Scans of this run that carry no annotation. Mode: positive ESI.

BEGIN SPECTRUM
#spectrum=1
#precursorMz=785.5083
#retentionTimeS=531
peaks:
1) 87.042 18%
2) 117.091 7%
3) 157.122 5%
4) 214.137 5%
5) 215.158 5%
6) 233.174 9%
7) 273.002 5%
8) 337.110 12%
9) 762.516 6%
10) 763.513 4%
11) 783.034 50%
12) 783.175 4%
13) 783.535 37%
14) 785.513 100%
END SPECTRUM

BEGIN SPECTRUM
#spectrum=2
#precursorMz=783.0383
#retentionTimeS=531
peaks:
1) 87.045 80%
2) 88.049 76%
3) 117.098 64%
4) 184.074 66%
5) 229.149 100%
6) 365.128 66%
7) 699.507 72%
8) 762.518 64%
9) 763.022 87%
10) 763.512 74%
11) 779.478 88%
12) 779.518 76%
13) 780.555 99%
14) 780.591 84%
END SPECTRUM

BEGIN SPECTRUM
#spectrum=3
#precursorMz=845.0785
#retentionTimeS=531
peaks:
1) 81.032 12%
2) 175.130 13%
3) 337.106 16%
4) 338.109 9%
5) 348.796 9%
6) 365.137 19%
7) 807.990 20%
8) 841.210 12%
9) 841.581 11%
10) 842.218 15%
11) 842.607 32%
12) 843.108 25%
13) 843.571 26%
14) 845.083 100%
END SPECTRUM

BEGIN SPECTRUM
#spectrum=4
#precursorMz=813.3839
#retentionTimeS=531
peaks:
1) 101.096 28%
2) 117.089 21%
3) 157.117 27%
4) 175.132 49%
5) 306.209 18%
6) 337.104 100%
7) 338.102 21%
8) 389.247 19%
9) 447.298 23%
10) 467.306 18%
11) 496.334 21%
12) 505.331 22%
13) 583.891 19%
14) 612.416 21%
END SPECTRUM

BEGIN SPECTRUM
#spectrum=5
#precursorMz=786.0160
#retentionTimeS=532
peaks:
1) 87.044 18%
2) 145.086 3%
3) 175.133 4%
4) 185.118 4%
5) 200.121 4%
6) 229.139 6%
7) 337.103 4%
8) 365.125 4%
9) 762.509 4%
10) 763.012 6%
11) 783.035 51%
12) 783.540 34%
13) 784.043 21%
14) 786.017 100%
END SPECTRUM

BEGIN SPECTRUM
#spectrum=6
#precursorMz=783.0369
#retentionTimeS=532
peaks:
1) 87.044 100%
2) 184.071 16%
3) 200.125 19%
4) 258.168 24%
5) 283.150 17%
6) 337.112 17%
7) 365.118 22%
8) 373.675 15%
9) 733.993 23%
10) 762.520 24%
11) 763.010 25%
12) 780.566 39%
13) 781.065 15%
14) 783.033 81%
END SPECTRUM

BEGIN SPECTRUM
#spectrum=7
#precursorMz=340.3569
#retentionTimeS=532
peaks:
1) 83.084 3%
2) 98.102 3%
3) 160.190 3%
4) 163.074 15%
5) 183.068 3%
6) 217.127 4%
7) 225.219 4%
8) 297.150 3%
9) 303.304 4%
10) 315.747 3%
11) 337.120 4%
12) 338.108 48%
13) 338.341 11%
14) 340.356 100%
END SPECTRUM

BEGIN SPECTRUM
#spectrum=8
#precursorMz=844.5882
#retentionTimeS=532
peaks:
1) 99.080 5%
2) 117.090 5%
3) 175.134 6%
4) 233.175 4%
5) 302.716 4%
6) 337.109 11%
7) 365.136 12%
8) 808.001 7%
9) 841.220 6%
10) 841.571 9%
11) 841.911 14%
12) 842.103 16%
13) 842.614 19%
14) 844.581 100%
END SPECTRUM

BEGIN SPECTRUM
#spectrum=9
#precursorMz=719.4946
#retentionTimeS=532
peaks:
1) 117.092 13%
2) 206.141 8%
3) 233.173 7%
4) 302.214 6%
5) 313.218 11%
6) 337.105 6%
7) 377.341 7%
8) 383.130 7%
9) 488.073 6%
10) 698.461 11%
11) 716.964 8%
12) 717.013 13%
13) 717.516 19%
14) 719.496 100%
END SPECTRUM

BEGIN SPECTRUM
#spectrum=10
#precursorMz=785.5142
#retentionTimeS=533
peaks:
1) 87.043 12%
2) 117.091 3%
3) 175.133 2%
4) 203.126 2%
5) 229.144 3%
6) 258.164 7%
7) 476.283 2%
8) 762.514 6%
9) 763.004 5%
10) 763.538 2%
11) 783.034 32%
12) 783.207 2%
13) 783.536 29%
14) 785.514 100%
END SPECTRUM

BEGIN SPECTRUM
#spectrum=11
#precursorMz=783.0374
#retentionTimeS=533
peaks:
1) 87.043 83%
2) 200.131 8%
3) 203.129 16%
4) 261.171 9%
5) 337.099 9%
6) 739.500 9%
7) 762.504 46%
8) 762.955 9%
9) 763.026 23%
10) 766.500 9%
11) 779.538 13%
12) 780.569 19%
13) 781.058 20%
14) 783.039 100%
END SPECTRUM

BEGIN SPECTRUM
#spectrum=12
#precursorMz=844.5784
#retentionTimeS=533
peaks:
1) 117.090 13%
2) 175.132 3%
3) 233.170 3%
4) 337.094 3%
5) 338.108 3%
6) 365.135 7%
7) 398.272 3%
8) 841.242 5%
9) 841.536 3%
10) 841.573 3%
11) 841.910 3%
12) 842.110 15%
13) 842.611 13%
14) 844.581 100%
END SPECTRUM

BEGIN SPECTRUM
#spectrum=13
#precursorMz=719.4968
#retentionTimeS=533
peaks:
1) 87.045 13%
2) 115.077 7%
3) 117.090 7%
4) 157.124 10%
5) 175.133 10%
6) 206.141 5%
7) 215.146 8%
8) 215.163 5%
9) 273.149 5%
10) 337.110 6%
11) 351.249 5%
12) 717.020 8%
13) 717.515 5%
14) 719.491 100%
END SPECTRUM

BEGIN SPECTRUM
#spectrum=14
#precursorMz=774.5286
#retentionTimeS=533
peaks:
1) 81.030 23%
2) 87.044 100%
3) 101.095 8%
4) 117.091 14%
5) 145.085 7%
6) 186.122 7%
7) 189.135 8%
8) 200.121 21%
9) 203.129 27%
10) 229.142 31%
11) 233.174 10%
12) 234.180 7%
13) 258.161 15%
14) 337.104 13%
END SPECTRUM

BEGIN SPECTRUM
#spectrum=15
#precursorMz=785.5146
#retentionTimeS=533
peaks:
1) 81.030 2%
2) 87.044 9%
3) 117.090 2%
4) 200.121 4%
5) 203.129 2%
6) 229.143 3%
7) 258.164 2%
8) 287.182 2%
9) 337.105 2%
10) 762.514 3%
11) 763.016 2%
12) 783.033 27%
13) 783.542 31%
14) 785.516 100%
END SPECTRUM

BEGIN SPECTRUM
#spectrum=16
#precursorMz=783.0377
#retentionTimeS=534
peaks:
1) 81.031 9%
2) 87.044 87%
3) 88.049 9%
4) 200.118 9%
5) 337.101 15%
6) 711.000 10%
7) 733.461 11%
8) 733.489 12%
9) 762.506 55%
10) 763.013 32%
11) 763.531 20%
12) 780.559 20%
13) 781.039 15%
14) 783.036 100%
END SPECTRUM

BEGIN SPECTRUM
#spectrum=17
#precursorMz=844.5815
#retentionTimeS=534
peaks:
1) 117.092 10%
2) 215.144 2%
3) 233.176 2%
4) 244.166 2%
5) 273.184 3%
6) 337.102 6%
7) 808.007 4%
8) 841.101 3%
9) 841.559 3%
10) 841.604 2%
11) 841.912 2%
12) 842.110 19%
13) 842.604 17%
14) 844.584 100%
END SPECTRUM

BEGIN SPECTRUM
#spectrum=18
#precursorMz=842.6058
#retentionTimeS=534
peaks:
1) 81.032 31%
2) 117.092 90%
3) 175.133 58%
4) 186.123 19%
5) 233.175 19%
6) 302.209 20%
7) 337.099 35%
8) 338.115 31%
9) 365.129 45%
10) 834.095 21%
11) 839.929 21%
12) 840.126 29%
13) 840.934 27%
14) 842.610 100%
END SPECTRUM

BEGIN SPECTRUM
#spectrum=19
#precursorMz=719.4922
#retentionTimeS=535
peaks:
1) 99.082 3%
2) 115.074 3%
3) 117.090 8%
4) 157.114 4%
5) 175.140 3%
6) 235.164 4%
7) 239.134 3%
8) 293.212 5%
9) 411.272 4%
10) 698.451 3%
11) 716.803 3%
12) 717.014 12%
13) 717.513 15%
14) 719.495 100%
END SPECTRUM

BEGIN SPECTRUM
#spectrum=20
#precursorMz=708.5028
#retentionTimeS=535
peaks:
1) 81.031 15%
2) 87.044 8%
3) 157.120 8%
4) 175.132 7%
5) 177.119 6%
6) 206.138 17%
7) 233.174 5%
8) 235.163 15%
9) 264.183 8%
10) 365.134 100%
11) 366.144 25%
12) 704.973 12%
13) 705.474 22%
14) 705.987 5%
END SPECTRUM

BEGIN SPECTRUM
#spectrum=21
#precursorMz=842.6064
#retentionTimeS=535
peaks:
1) 117.090 27%
2) 175.132 16%
3) 186.122 9%
4) 215.146 8%
5) 233.171 10%
6) 273.184 11%
7) 337.103 25%
8) 505.332 9%
9) 839.601 18%
10) 839.633 18%
11) 840.141 9%
12) 840.625 10%
13) 840.909 14%
14) 842.609 100%
END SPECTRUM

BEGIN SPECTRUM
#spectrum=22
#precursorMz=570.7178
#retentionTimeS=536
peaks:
1) 81.032 9%
2) 117.093 7%
3) 214.999 8%
4) 282.294 10%
5) 283.285 15%
6) 297.269 6%
7) 311.320 11%
8) 334.840 7%
9) 407.198 7%
10) 539.799 7%
11) 567.587 12%
12) 567.907 10%
13) 568.577 8%
14) 570.722 100%
END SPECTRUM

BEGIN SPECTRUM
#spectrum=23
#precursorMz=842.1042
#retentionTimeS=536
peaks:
1) 117.091 33%
2) 175.132 27%
3) 215.141 11%
4) 233.179 12%
5) 244.166 13%
6) 331.223 9%
7) 337.107 17%
8) 338.106 14%
9) 389.255 10%
10) 834.594 9%
11) 835.085 10%
12) 839.574 12%
13) 840.125 13%
14) 842.103 100%
END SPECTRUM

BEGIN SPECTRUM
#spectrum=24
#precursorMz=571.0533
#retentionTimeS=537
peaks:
1) 157.107 6%
2) 186.121 10%
3) 214.151 8%
4) 233.068 7%
5) 233.186 7%
6) 267.180 13%
7) 282.279 9%
8) 311.313 16%
9) 312.318 10%
10) 313.208 6%
11) 337.100 8%
12) 474.324 8%
13) 568.571 13%
14) 571.054 100%
END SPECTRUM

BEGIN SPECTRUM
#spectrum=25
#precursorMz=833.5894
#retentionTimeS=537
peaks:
1) 101.094 18%
2) 117.090 100%
3) 175.133 61%
4) 176.135 15%
5) 186.126 30%
6) 215.145 33%
7) 233.174 23%
8) 244.165 36%
9) 273.184 25%
10) 291.217 27%
11) 313.196 21%
12) 337.103 23%
13) 389.257 16%
14) 447.297 17%
END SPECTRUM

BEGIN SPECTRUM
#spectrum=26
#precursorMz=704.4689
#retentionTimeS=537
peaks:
1) 81.030 11%
2) 87.045 5%
3) 99.083 11%
4) 117.090 11%
5) 264.184 10%
6) 295.186 6%
7) 337.105 12%
8) 365.136 58%
9) 366.138 11%
10) 681.474 6%
11) 700.847 6%
12) 701.991 41%
13) 702.495 27%
14) 704.469 100%
END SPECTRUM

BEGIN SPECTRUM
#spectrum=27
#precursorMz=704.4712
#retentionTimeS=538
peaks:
1) 87.043 9%
2) 99.080 11%
3) 117.090 6%
4) 175.131 4%
5) 218.153 4%
6) 235.160 6%
7) 365.133 36%
8) 366.133 10%
9) 369.215 4%
10) 681.466 8%
11) 681.960 5%
12) 701.996 18%
13) 702.489 14%
14) 704.470 100%
END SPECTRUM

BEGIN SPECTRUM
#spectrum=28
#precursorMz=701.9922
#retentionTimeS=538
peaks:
1) 87.041 17%
2) 157.121 42%
3) 206.141 44%
4) 337.021 18%
5) 337.100 44%
6) 365.133 59%
7) 681.979 20%
8) 698.434 32%
9) 698.616 19%
10) 698.954 77%
11) 699.476 61%
12) 699.982 75%
13) 700.478 18%
14) 701.990 100%
END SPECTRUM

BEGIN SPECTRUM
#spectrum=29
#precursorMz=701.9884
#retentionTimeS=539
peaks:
1) 99.080 59%
2) 157.124 16%
3) 206.142 17%
4) 215.156 18%
5) 273.213 15%
6) 302.206 25%
7) 337.102 25%
8) 365.135 100%
9) 385.228 15%
10) 698.454 48%
11) 698.953 83%
12) 699.473 92%
13) 699.988 37%
14) 701.998 56%
END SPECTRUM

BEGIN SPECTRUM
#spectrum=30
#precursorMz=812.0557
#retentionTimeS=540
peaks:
1) 87.044 54%
2) 115.075 47%
3) 117.089 28%
4) 175.133 56%
5) 186.128 25%
6) 234.181 27%
7) 244.170 32%
8) 409.273 29%
9) 437.279 35%
10) 438.285 38%
11) 467.279 30%
12) 587.551 30%
13) 795.534 26%
14) 812.068 100%
END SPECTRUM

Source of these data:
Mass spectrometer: maXis
Run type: blank
Study: Danone fermentation study
